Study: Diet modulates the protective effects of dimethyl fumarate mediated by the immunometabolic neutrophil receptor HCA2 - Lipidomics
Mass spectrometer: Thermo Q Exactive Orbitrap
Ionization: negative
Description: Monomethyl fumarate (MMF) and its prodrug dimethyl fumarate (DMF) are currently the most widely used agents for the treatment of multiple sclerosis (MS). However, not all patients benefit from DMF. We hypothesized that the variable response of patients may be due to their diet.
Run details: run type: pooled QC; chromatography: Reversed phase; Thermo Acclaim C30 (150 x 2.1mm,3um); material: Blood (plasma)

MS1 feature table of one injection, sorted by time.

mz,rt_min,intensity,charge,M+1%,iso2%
680.3180,2.47,6.4e5,1,25,-
556.3249,2.47,5.7e5,-,-,-
386.2369,2.47,1.7e5,-,-,-
441.2523,2.47,1.4e5,-,-,-
1057.6475,2.52,6.4e5,-,-,-
1267.6342,2.52,3.3e5,-,-,-
450.2618,2.52,2.9e5,-,-,-
632.3562,2.56,5.8e5,-,-,-
293.1784,2.56,4.9e5,-,-,-
1674.9945,2.56,4.6e5,-,-,-
1243.6341,2.61,5.4e5,1,66,-
564.3670,2.61,5.1e5,-,-,-
863.3274,2.61,5.0e5,-,-,-
1043.6107,2.61,4.4e5,-,-,-
1406.6589,2.61,3.2e5,-,-,-
812.5092,2.61,2.5e5,-,-,-
1213.6186,2.66,3.3e5,-,-,-
1073.6339,2.70,5.0e5,-,-,-
1382.6565,2.70,4.3e5,1,71,-
466.2930,2.70,4.0e5,-,-,-
700.3056,2.75,6.3e5,1,37,-
1287.6226,2.75,2.4e5,-,-,-
571.2883,2.80,3.3e5,-,-,-
621.3037,2.84,4.3e5,1,32,-
492.3093,2.84,2.4e5,-,-,-
344.0045,2.84,6.9e4,-,-,-
1059.6626,2.88,5.5e5,1,57,-
344.9973,2.88,1.7e5,-,-,-
305.2481,2.92,4.6e5,1,25,-
658.3334,2.92,4.0e5,1,35,-
1154.6678,2.92,3.7e5,-,-,-
401.0859,2.92,3.5e5,-,-,-
744.2931,2.92,2.7e5,-,-,-
682.3333,2.92,2.7e5,-,-,-
329.2483,2.92,2.3e5,-,-,-
1222.6543,2.92,2.0e5,-,-,-
1178.6666,2.92,2.0e5,-,-,-
726.3210,2.92,1.9e5,-,-,-
1135.6930,2.92,1.8e5,-,-,-
1245.6508,2.92,1.6e5,1,83,-
329.0465,2.92,1.6e5,-,-,-
1674.0009,2.92,1.4e5,-,-,-
634.3720,2.92,1.2e5,-,-,-
812.2805,2.92,1.1e5,-,-,-
666.2768,2.92,6.2e4,-,-,-
597.3045,2.97,4.3e5,-,-,-
1239.6237,2.97,4.2e5,-,-,-
361.1628,2.97,1.2e5,-,-,-
1289.6391,2.97,1.1e5,-,-,-
676.3051,3.01,5.9e5,1,35,-
502.2935,3.01,3.5e5,-,-,-
584.2991,3.06,4.0e5,-,-,-
839.3271,3.06,3.1e5,-,-,-
1581.0094,3.11,4.4e5,-,-,-
1049.6785,3.11,4.0e5,-,-,-
1615.9689,3.11,3.3e5,-,-,-
1027.6339,3.11,2.8e5,-,-,-
1119.6280,3.11,2.7e5,-,-,-
557.3200,3.11,2.6e5,-,-,-
1025.6336,3.16,3.8e5,-,-,-
1052.6524,3.16,2.3e5,-,-,-
532.2986,3.16,2.3e5,-,-,-
556.3393,3.21,6.4e5,-,-,-
2078.3547,3.21,5.5e5,-,-,-
2146.3236,3.21,2.9e5,-,-,-
1197.6528,3.26,6.3e5,1,60,-
288.2920,3.26,6.2e5,-,-,-
1162.7224,3.26,4.9e5,-,-,-
512.3617,3.26,4.0e5,-,-,-
641.3773,3.26,3.6e5,-,-,-
1677.0286,3.32,6.5e5,-,-,-
610.3715,3.32,6.2e5,-,-,-
1746.0163,3.32,4.3e5,-,-,-
556.3176,3.32,4.3e5,-,-,-
865.3433,3.32,2.4e5,-,-,-
544.3447,3.37,4.9e5,-,-,-
770.3085,3.37,2.9e5,-,-,-
484.3307,3.37,2.5e5,-,-,-
1067.6289,3.37,2.5e5,-,-,-
546.2806,3.37,2.2e5,-,-,-
1292.6588,3.37,1.9e5,-,-,-
553.3253,3.37,1.6e5,-,-,-
583.3368,3.37,1.6e5,-,-,-
489.2591,3.37,1.1e5,-,-,-
1970.1955,3.42,2.9e5,1,102,65
2014.2221,3.42,2.8e5,1,116,49
2058.2518,3.42,2.3e5,1,99,64
2102.2716,3.42,1.5e5,-,-,-
838.2965,3.42,1.4e5,-,-,-
378.2413,3.42,1.1e5,-,-,-
906.2841,3.42,7.1e4,-,-,-
1882.1469,3.47,3.5e5,1,103,59
1926.1718,3.47,3.4e5,1,95,62
524.3357,3.47,3.0e5,1,25,-
464.3144,3.47,2.2e5,1,23,-
307.2641,3.47,9.6e4,-,-,-
496.3042,3.47,6.5e4,-,-,-
1794.0968,3.51,3.7e5,1,97,53
1838.1223,3.51,3.5e5,1,117,50
653.4063,3.51,2.9e5,1,46,-
660.3502,3.51,1.5e5,1,39,-
691.3990,3.51,1.1e5,-,-,-
701.4276,3.51,9.5e4,-,-,-
728.3376,3.51,9.4e4,-,-,-
1907.1137,3.51,4.1e4,-,-,-
1750.0711,3.56,3.8e5,1,83,45
1706.0463,3.56,3.5e5,1,84,46
1662.0205,3.60,3.2e5,1,78,41
1617.9932,3.60,2.6e5,1,86,41
622.3346,3.60,2.1e5,1,29,-
594.3398,3.60,7.4e4,-,-,-
758.3097,3.60,6.4e4,1,38,-
662.3274,3.60,5.5e4,-,-,-
463.2909,3.60,5.2e4,-,-,-
676.1632,3.60,4.7e4,1,40,-
894.2854,3.60,4.5e4,-,-,-
377.2462,3.60,4.0e4,-,-,-
730.3151,3.60,3.7e4,-,-,-
436.2835,3.65,3.6e5,1,22,-
1573.9664,3.65,1.8e5,1,90,41
1529.9413,3.65,1.3e5,1,86,45
690.3223,3.65,1.1e5,1,31,-
413.3064,3.65,1.1e5,-,-,-
269.2487,3.65,9.4e4,1,23,-
658.1737,3.65,8.1e4,1,44,-
568.1778,3.65,5.1e4,-,-,-
540.1623,3.65,4.6e4,-,-,-
826.2971,3.65,4.2e4,1,37,-
981.1495,3.65,3.5e4,1,53,-
1289.3906,3.65,3.5e4,1,78,-
552.3679,3.69,6.0e5,1,29,-
492.3465,3.69,6.0e5,1,28,-
602.1630,3.69,5.1e5,1,36,8
1229.3328,3.69,2.2e5,1,84,33
674.1846,3.69,1.1e5,1,52,-
674.2205,3.69,9.3e4,1,49,-
438.2997,3.69,8.3e4,-,-,-
1485.9148,3.69,8.3e4,1,66,49
1441.8876,3.69,4.8e4,1,73,50
624.1450,3.69,4.6e4,-,-,-
636.1450,3.69,4.5e4,1,55,-
586.1669,3.69,4.2e4,1,48,-
732.1330,3.69,4.2e4,-,-,-
650.1399,3.69,3.7e4,-,-,-
580.3626,3.75,2.7e5,1,38,-
682.1507,3.75,2.6e5,1,39,9
750.1382,3.75,2.1e5,1,41,12
520.3415,3.75,1.6e5,1,30,-
462.2995,3.75,1.2e5,-,-,-
670.0296,3.75,9.1e4,-,-,-
466.2949,3.75,8.9e4,1,21,-
818.1260,3.75,7.7e4,1,43,-
672.0276,3.75,6.1e4,-,-,-
620.3559,3.75,5.8e4,-,-,-
886.1130,3.75,5.5e4,-,-,-
740.1094,3.75,4.5e4,1,37,-
735.2969,3.75,4.5e4,-,-,-
524.2999,3.75,4.2e4,-,-,-
585.1593,3.75,4.2e4,-,-,-
485.0693,3.79,3.1e5,1,23,-
557.1089,3.79,3.0e5,1,32,16
696.4523,3.79,1.8e5,-,-,-
390.2686,3.79,6.7e4,-,-,-
547.9575,3.79,4.6e4,-,-,-
489.3070,3.82,8.3e4,-,-,-
489.2783,3.82,6.4e4,-,-,-
1341.4868,3.82,5.1e4,-,-,-
558.3568,3.85,1.4e5,1,25,-
618.3777,3.85,1.3e5,-,-,-
680.0578,3.85,1.3e5,1,65,-
535.4005,3.85,1.2e5,-,-,-
957.3284,3.85,1.1e5,-,-,-
1205.5132,3.85,1.0e5,1,78,-
909.3043,3.85,1.0e5,1,38,-
694.4304,3.85,9.5e4,-,-,-
424.2855,3.85,8.9e4,-,-,-
1287.6600,3.85,8.8e4,-,-,-
1273.5018,3.85,7.7e4,1,82,-
1379.6453,3.85,6.4e4,-,-,-
774.3315,3.85,6.3e4,-,-,-
634.4099,3.85,5.9e4,-,-,-
966.2578,3.85,5.9e4,-,-,-
295.2640,3.85,5.3e4,-,-,-
378.1534,3.85,4.8e4,-,-,-
393.3010,3.85,4.6e4,-,-,-
1089.7100,3.85,4.6e4,-,-,-
557.3824,3.85,4.5e4,-,-,-
1431.6620,3.88,2.7e5,-,-,-
976.2878,3.88,2.0e5,1,41,-
327.2327,3.88,1.7e5,-,-,-
325.1844,3.88,1.4e5,-,-,-
762.2953,3.88,9.0e4,-,-,-
1025.3161,3.88,7.6e4,1,58,-
830.2843,3.88,6.9e4,-,-,-
1093.3024,3.88,5.9e4,-,-,-
680.3763,3.88,5.9e4,-,-,-
297.2433,3.88,5.8e4,-,-,-
970.2699,3.88,5.3e4,-,-,-
395.2202,3.88,4.6e4,-,-,-
857.3010,3.88,3.9e4,-,-,-
